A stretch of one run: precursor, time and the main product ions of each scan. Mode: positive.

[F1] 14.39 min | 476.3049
89.0603:370 121.0652:503 133.0850:545 165.0892:419 199.1248:224 254.1480:517 282.1808:286 408.7475:461 459.2735:224 460.2848:377 464.8157:426 467.2896:999 467.7903:293 476.3114:692

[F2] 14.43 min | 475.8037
87.0400:195 93.0699:195 184.8915:232 233.1232:258 261.1374:220 301.7266:371 349.1945:364 411.2299:421 459.2698:496 467.2939:490 467.7989:427 472.7673:207 473.3333:371 475.8061:999

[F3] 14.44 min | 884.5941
89.0592:118 90.0607:66 121.0636:94 122.9824:49 133.0839:169 149.0927:60 158.9645:49 209.1160:47 233.1903:158 277.2164:191 713.4394:145 826.1086:50 868.5659:91 884.5962:999

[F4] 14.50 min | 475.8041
133.0848:520 134.0867:305 135.0802:210 165.0868:373 177.1129:294 200.9475:352 210.1206:210 277.2193:189 408.7459:352 411.2328:999 411.7304:599 459.2719:547 464.8116:662 467.2967:515

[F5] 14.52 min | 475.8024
89.0553:406 129.9888:305 133.0850:999 177.1142:364 188.1090:728 277.2089:288 282.1830:652 337.2325:305 408.7530:313 409.2545:593 411.2313:991 459.2903:652 467.3471:322 475.8053:356

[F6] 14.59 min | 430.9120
89.0602:118 90.9732:199 121.0649:66 158.9655:249 166.0935:78 226.9498:999 227.9486:107 234.1512:78 294.9338:80 367.7079:66 377.2030:62 428.2272:154 428.7206:166 429.3128:66

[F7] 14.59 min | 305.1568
172.0075:76 174.0699:69 212.2339:199 213.2500:66 219.1770:63 249.1542:66 303.1074:103 305.1551:999

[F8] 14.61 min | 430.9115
90.9746:167 133.0834:299 158.9613:231 177.1140:125 226.9494:999 227.9540:180 277.0814:116 294.9409:109 312.1967:103 372.1927:93 415.2499:440 420.7952:103 428.2280:119 428.7307:109

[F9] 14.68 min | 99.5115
88.0027:304 89.0055:172 90.0056:192 92.9470:185 97.0065:999

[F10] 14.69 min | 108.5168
86.0053:565 95.0077:547 96.0107:471 97.0279:528 98.0134:999 100.0134:471

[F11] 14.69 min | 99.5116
74.9378:216 88.0043:558 89.0008:234 92.9458:225 96.0108:270 97.0075:999

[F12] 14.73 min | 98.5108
77.9990:127 81.9348:103 86.0069:206 87.0006:805 87.1107:139 88.0050:79 88.9996:238 96.0087:999 97.0082:262

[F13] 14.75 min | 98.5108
81.9331:41 86.0062:82 87.0021:999 90.9488:156 96.0089:782 96.9566:87

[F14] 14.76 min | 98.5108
86.0066:151 87.0021:563 88.9490:65 88.9917:122 90.9483:90 95.0098:118 96.0085:999

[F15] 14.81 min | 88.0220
86.0030:999

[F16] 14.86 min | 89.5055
77.0000:32 77.9980:79 86.0037:31 87.0023:999 87.0699:29 87.1045:35

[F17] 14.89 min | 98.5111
78.0041:55 86.0048:46 86.9804:28 87.0030:999 89.9370:34 90.0071:41 90.9531:32 95.0115:38 96.0081:567 96.1053:24 97.0077:52

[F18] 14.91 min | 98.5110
77.9962:50 86.0033:35 87.0038:999 88.0225:34 88.9490:44 90.9450:42 95.0097:71 96.0088:606 97.0087:25

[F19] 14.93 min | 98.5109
86.0046:146 87.0023:999 90.9459:99 96.0086:904 97.0058:66

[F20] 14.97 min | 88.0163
76.9301:231 77.9991:999 79.0010:192 81.9354:169 86.0052:415

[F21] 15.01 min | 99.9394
81.9329:35 83.0512:61 86.9306:67 87.0026:999 90.9469:133 96.0084:698 97.0091:61 98.0088:168

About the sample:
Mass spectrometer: maXis 4G
Run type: blank
Project: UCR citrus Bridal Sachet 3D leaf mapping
